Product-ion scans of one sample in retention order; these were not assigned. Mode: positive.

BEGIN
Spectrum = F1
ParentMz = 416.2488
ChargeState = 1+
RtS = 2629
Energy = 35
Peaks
147.1046 3
148.0855 2
190.8547 3
192.0484 2
235.0137 3
235.9879 3
279.0014 2
280.0591 3
324.0850 2
353.2451 5
354.1414 11
399.2262 18
400.2032 100
END

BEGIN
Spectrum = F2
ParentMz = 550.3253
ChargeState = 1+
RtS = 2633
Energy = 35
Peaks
191.0582 5
235.0419 5
278.9667 4
323.1149 3
455.0745 6
497.0952 100
END

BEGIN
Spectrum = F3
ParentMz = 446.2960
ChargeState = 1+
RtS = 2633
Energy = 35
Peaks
147.1050 2
429.1440 100
END

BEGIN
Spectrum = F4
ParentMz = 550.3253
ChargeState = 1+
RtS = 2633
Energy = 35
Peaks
191.0994 3
234.9804 4
278.9077 2
323.1774 2
455.0630 6
497.0386 100
END

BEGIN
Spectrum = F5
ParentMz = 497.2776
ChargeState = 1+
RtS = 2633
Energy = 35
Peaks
146.9214 61
166.0349 16
188.8829 12
190.9639 75
235.0785 48
278.8357 20
314.1045 17
317.1134 18
322.9885 25
331.2401 11
437.3552 18
453.3417 67
455.1023 22
479.2340 100
END

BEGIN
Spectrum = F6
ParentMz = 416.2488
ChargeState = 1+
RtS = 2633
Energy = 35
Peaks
146.9809 3
148.0059 2
190.9306 3
235.0166 3
236.0822 3
280.0426 3
298.2632 2
324.0880 2
353.2163 4
354.0324 12
399.3443 25
400.1390 100
END

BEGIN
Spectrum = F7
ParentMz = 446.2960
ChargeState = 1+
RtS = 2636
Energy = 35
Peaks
147.0593 2
429.1603 100
END

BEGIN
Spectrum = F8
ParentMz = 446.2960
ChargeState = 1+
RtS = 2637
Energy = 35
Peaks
430.0995 100
END

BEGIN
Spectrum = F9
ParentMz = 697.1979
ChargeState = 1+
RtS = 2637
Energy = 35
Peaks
271.1539 82
313.1927 3
367.1992 2
403.1180 19
433.1911 37
565.0535 100
END

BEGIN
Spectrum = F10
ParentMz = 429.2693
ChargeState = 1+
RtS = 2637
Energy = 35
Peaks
132.9228 67
147.0047 100
177.0937 82
191.1277 14
209.0430 10
221.0936 41
235.0060 16
264.9724 36
278.7637 13
297.2197 20
309.1921 22
341.1693 59
385.2047 47
410.7305 13
END

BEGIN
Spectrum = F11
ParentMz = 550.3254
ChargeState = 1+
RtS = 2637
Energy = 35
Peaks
190.9712 3
234.9516 4
278.9571 2
323.0182 3
454.9997 5
497.0917 100
498.0888 6
END

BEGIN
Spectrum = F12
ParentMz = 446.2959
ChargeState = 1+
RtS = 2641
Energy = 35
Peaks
147.0309 2
429.1590 100
END

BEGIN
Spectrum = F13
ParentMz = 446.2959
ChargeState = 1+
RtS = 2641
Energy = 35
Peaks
429.5133 15
430.1590 100
END

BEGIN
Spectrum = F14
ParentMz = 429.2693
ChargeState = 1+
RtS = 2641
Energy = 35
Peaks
133.0289 57
146.9253 100
177.1123 74
190.8870 26
221.0240 35
234.8503 9
253.0653 10
265.0707 35
297.1859 14
309.1253 29
341.1773 52
353.2249 13
385.2898 57
411.0887 15
END

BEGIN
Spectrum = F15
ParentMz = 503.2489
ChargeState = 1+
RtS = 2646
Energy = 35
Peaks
160.9151 13
191.0997 31
208.9279 9
233.1821 7
304.9525 12
311.2165 34
323.1528 100
341.1104 44
371.0550 25
385.0141 8
441.2718 25
442.9679 9
485.2401 89
494.3007 11
END

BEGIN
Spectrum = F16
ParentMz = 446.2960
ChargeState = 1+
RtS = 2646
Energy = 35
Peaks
430.1040 100
END

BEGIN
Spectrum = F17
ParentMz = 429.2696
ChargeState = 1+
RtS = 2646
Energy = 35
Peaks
133.0711 78
146.9964 100
177.0782 53
190.9600 19
221.0019 39
234.8333 15
265.1315 20
279.0413 12
297.1445 19
309.1034 17
341.2118 52
353.1641 11
385.1809 43
410.9842 31
END

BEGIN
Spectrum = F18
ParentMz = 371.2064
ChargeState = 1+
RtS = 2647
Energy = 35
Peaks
133.0850 10
190.9967 9
209.0605 100
343.2397 2
349.8417 3
352.3818 4
353.2427 6
356.0988 2
END

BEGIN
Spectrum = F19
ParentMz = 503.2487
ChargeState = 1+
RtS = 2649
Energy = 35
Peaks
173.2197 9
175.1738 9
191.1101 22
209.0373 20
291.1265 10
305.2728 13
311.2150 28
323.0574 100
341.2835 21
371.2715 23
441.2990 20
443.1401 9
459.2166 12
485.2713 89
END

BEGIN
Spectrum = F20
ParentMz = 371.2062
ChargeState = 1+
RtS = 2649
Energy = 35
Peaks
133.0781 13
136.9954 3
165.1506 3
190.9350 29
209.0260 100
327.2450 3
329.1958 5
339.2401 7
342.3624 3
343.1555 3
353.2022 29
END

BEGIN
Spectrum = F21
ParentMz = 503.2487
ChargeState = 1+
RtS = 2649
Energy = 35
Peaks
161.1661 12
191.9648 10
279.2484 16
312.2229 21
322.9618 15
324.1871 59
325.2288 51
342.2286 32
353.1282 11
414.2430 10
423.0305 35
486.2449 100
487.4277 25
494.6521 17
END

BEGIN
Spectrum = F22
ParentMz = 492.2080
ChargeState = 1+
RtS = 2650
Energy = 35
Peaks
181.1446 32
205.0122 7
209.2159 6
277.1232 100
294.9048 6
307.2787 7
313.1338 10
324.8707 11
331.2899 39
342.7819 7
360.1917 9
468.3887 7
474.1658 22
475.0069 8
END

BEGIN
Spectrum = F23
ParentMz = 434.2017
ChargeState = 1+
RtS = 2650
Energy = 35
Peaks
284.0382 5
314.1497 7
318.6747 4
338.0204 7
367.2031 7
368.1053 29
380.1289 17
398.1206 11
406.4510 4
407.1332 4
407.7708 5
416.1582 100
418.8213 6
420.2909 7
END

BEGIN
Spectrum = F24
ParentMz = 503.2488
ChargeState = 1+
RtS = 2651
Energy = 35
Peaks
161.0785 10
173.0871 7
175.0436 6
179.0089 8
191.1028 18
208.9729 9
311.1461 45
323.1815 100
341.2684 14
361.2221 7
371.1128 11
441.3937 7
459.3385 5
485.2946 53
END

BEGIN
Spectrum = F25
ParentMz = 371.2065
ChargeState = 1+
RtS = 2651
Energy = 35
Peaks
133.0109 35
137.0111 4
191.0544 29
203.1426 4
206.0143 3
208.9954 100
283.0300 3
327.4031 6
335.1192 4
339.2556 9
343.2582 10
352.1909 8
353.0457 45
354.0731 4
END

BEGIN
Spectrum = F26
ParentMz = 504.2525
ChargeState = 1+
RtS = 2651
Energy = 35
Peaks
286.3211 10
291.9921 10
311.1202 9
312.2891 34
323.1445 13
324.1968 74
325.2602 100
342.2622 23
372.2006 15
423.0846 17
439.9134 10
468.4690 16
486.1894 77
487.2641 15
END

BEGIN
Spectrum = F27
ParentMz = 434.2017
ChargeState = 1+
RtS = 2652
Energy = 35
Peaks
257.2331 6
272.1503 4
283.2571 7
302.1415 5
311.1154 6
314.1221 18
338.2455 12
368.0343 28
374.1930 5
379.9495 8
391.1420 4
398.2109 9
406.2015 7
416.0896 100
END

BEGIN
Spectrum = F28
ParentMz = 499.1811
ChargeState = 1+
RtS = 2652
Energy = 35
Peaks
249.0421 3
288.9739 3
316.7373 4
353.2386 3
411.3015 4
418.4506 3
421.3598 3
425.2938 4
440.9424 4
453.2880 22
455.1845 14
463.2393 5
471.4021 4
481.2281 100
END

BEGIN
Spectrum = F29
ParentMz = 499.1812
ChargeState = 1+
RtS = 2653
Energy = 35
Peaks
269.1830 6
304.2029 6
319.1715 7
335.2997 6
337.1791 6
367.2285 4
434.4669 4
435.5071 5
441.4790 4
453.2322 21
455.3797 17
463.3310 7
470.5128 6
481.2965 100
END

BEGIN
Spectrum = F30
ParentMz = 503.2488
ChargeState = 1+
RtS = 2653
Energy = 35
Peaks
217.9900 3
310.7307 5
323.1233 9
324.2520 31
325.2281 100
342.2997 15
370.9386 4
414.3875 3
423.4700 3
437.8953 4
458.6856 3
459.3170 6
486.2414 12
487.2380 6
END

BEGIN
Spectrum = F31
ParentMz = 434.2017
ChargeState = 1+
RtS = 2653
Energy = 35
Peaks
249.7773 5
271.2984 6
273.2260 5
314.3145 5
338.4124 15
362.7679 8
368.1579 10
380.4171 8
388.1403 6
389.2037 8
398.3414 8
416.1773 100
424.4942 5
425.3203 10
END

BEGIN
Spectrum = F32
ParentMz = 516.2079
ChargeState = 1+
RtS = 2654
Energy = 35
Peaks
181.0458 4
241.0620 7
280.9772 5
299.1230 16
309.1678 7
316.7949 16
334.2798 9
334.9774 28
369.1597 38
387.1312 42
441.1319 9
480.9077 35
498.2197 54
499.0234 100
END

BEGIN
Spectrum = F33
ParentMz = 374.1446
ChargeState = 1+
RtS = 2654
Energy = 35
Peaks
126.9904 38
188.8594 11
195.0679 7
199.1767 11
217.0636 24
231.1290 17
234.9094 13
248.9605 13
266.1155 7
303.0197 16
320.8668 60
338.3524 34
339.0522 100
356.2347 9
END

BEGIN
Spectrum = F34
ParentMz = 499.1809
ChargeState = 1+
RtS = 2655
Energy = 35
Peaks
280.9410 4
299.1985 8
367.2298 3
418.8495 4
424.2800 6
437.2718 6
453.2758 20
454.2640 4
455.3094 23
463.3316 9
467.2055 9
481.2984 100
482.7961 3
484.1817 4
END

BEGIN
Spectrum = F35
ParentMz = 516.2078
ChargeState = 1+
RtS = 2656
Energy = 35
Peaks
241.1436 2
281.0745 4
299.2314 9
309.2961 3
317.2330 7
334.1385 3
335.0161 21
369.1887 21
387.0674 23
441.2249 4
480.9622 27
497.7972 9
498.7668 100
END

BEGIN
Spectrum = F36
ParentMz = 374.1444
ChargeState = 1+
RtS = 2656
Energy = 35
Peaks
127.0169 31
194.9621 9
199.0806 9
216.9666 19
231.0199 19
234.9772 8
248.1104 9
249.0545 15
266.0371 9
303.0934 14
320.2475 7
321.0363 53
338.0669 10
339.0234 100
END

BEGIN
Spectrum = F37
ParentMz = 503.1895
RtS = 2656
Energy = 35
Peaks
161.0154 9
175.0988 7
179.1972 2
190.9337 2
217.1508 6
279.0577 2
291.1853 9
309.2705 2
311.2009 39
323.0810 100
341.1032 21
485.1845 15
END

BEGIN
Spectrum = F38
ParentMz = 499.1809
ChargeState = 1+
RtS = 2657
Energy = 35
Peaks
291.9003 6
300.0495 12
317.9681 8
335.0615 5
337.3293 12
418.1807 5
436.9328 6
442.4587 5
456.2821 10
463.9318 9
468.2755 9
482.1158 100
483.3631 15
487.5172 5
END

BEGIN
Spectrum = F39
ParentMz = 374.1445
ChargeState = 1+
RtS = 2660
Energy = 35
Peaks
126.9096 24
171.0741 6
189.0441 4
194.8129 11
198.9683 7
216.9767 17
230.9300 16
234.8592 8
248.2274 10
249.0233 12
266.0048 8
303.1204 12
320.9079 47
338.8843 100
END

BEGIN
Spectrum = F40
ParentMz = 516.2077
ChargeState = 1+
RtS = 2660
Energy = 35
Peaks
299.0156 11
309.0878 6
317.0209 10
334.9211 21
336.7285 2
369.2267 4
387.0573 7
480.4836 5
481.1219 25
497.7518 9
498.7584 100
END

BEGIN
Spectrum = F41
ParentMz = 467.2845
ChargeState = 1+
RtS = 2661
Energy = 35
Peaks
251.1899 3
269.2011 19
287.1305 16
305.1402 100
431.1988 2
449.1558 6
END

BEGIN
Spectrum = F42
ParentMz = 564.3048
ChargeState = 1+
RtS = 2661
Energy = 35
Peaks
190.9872 3
235.0667 5
249.0525 3
279.0009 3
293.0495 3
323.0032 3
335.0694 2
337.0149 4
379.0116 3
468.9982 4
483.2253 3
510.9603 100
528.8541 5
546.2183 3
END

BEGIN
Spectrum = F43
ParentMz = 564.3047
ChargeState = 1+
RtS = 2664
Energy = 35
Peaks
191.0772 4
203.1002 3
235.0980 5
248.9453 5
279.0452 3
292.9932 4
337.0259 5
379.0000 4
469.0861 4
483.0914 5
510.5634 24
511.1790 100
528.7864 5
546.1407 5
END

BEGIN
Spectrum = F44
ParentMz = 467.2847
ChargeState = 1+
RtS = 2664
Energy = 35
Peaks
215.0520 2
251.1533 3
269.1699 22
287.0984 20
305.0616 100
449.2583 4
END

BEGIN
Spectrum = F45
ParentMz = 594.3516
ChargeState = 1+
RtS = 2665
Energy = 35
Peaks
191.0391 8
235.0713 7
278.9678 6
323.0283 4
367.1144 4
499.1660 7
541.0826 100
END

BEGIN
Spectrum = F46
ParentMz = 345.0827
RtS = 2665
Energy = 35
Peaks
241.0407 100
END

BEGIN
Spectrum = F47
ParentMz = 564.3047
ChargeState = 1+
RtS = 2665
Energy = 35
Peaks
234.9963 3
248.9212 3
279.1249 2
322.9026 3
378.9751 3
468.9318 3
483.0792 3
510.9598 100
512.0292 9
528.2449 3
528.9464 6
546.2157 4
END

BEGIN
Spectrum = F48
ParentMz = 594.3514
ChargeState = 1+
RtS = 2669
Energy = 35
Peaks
190.9480 8
235.0956 8
278.9892 8
323.0571 4
367.0656 4
498.9943 8
540.5021 12
541.2121 100
END

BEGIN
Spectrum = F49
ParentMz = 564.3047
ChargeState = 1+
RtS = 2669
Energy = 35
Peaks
191.0774 3
234.9106 4
249.0769 4
278.9706 4
293.0863 5
323.0400 3
336.9445 4
378.8903 3
468.9886 4
483.2365 4
510.3715 13
511.0395 100
528.7993 5
546.3757 4
END

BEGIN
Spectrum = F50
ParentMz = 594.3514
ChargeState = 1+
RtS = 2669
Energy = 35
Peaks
190.9902 4
235.0350 5
236.0681 2
278.9229 2
279.9111 3
324.1275 3
368.0756 2
500.0948 7
542.0309 100
577.2108 3
END

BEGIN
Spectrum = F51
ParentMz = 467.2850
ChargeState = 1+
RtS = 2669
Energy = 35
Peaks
251.1929 4
269.1983 20
287.1787 21
305.0526 100
449.3677 4
END

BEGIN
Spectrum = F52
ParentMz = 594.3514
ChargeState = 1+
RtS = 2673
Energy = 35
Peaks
190.9996 7
235.0507 8
278.9965 8
323.1706 3
367.0249 4
499.1447 7
541.1752 100
END

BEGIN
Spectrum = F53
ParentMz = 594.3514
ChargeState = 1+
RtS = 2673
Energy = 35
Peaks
191.0182 5
192.0218 4
234.9853 5
236.0764 4
278.9216 3
279.9949 5
324.0502 4
367.2251 2
368.1124 3
500.0646 11
541.6766 33
542.3177 100
END

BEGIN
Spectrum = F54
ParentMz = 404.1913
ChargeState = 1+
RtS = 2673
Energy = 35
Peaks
174.1238 12
203.1121 25
317.9882 22
330.0867 22
331.2588 12
332.9676 24
338.7879 13
356.0641 14
360.3109 19
372.0839 14
375.1228 15
386.2575 100
387.2985 13
395.3484 17
END

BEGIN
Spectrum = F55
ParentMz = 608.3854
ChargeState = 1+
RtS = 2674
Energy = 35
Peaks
517.3240 21
591.1684 100
END

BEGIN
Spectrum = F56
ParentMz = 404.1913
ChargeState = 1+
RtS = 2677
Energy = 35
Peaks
280.3096 24
310.1853 21
311.2845 28
323.1850 32
324.8979 39
330.2036 27
341.2914 68
357.9429 35
376.2012 22
377.4529 55
386.0601 100
387.1913 60
389.1894 60
395.2354 32
END

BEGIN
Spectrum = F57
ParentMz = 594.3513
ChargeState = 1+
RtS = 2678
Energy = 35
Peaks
190.9646 4
191.9732 3
234.9938 4
236.0526 2
279.9532 3
322.7710 3
324.0181 4
368.0784 3
500.0826 9
542.0715 100
END

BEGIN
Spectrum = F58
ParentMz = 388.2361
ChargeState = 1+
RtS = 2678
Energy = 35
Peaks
144.8613 5
297.9608 9
303.3510 15
318.1419 6
330.9398 7
344.4245 8
345.1503 20
352.9552 100
355.9608 19
361.2612 16
364.0556 6
370.1746 39
371.2743 44
374.2579 16
END

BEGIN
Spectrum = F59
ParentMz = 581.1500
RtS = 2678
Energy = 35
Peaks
287.0860 100
449.0221 23
END

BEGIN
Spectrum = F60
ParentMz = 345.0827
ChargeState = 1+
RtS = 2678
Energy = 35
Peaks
241.0483 100
END

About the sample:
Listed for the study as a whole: Petroselinum crispum, blank sample
Acquired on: LTQ-FT (Thermo Fisher Scientific)
This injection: treatment: greenhouse grown, 34S labeled; tissue: shoot; cultivar: Paramount; organism: Petroselinum crispum
Project: LC-MS analysis of parsley
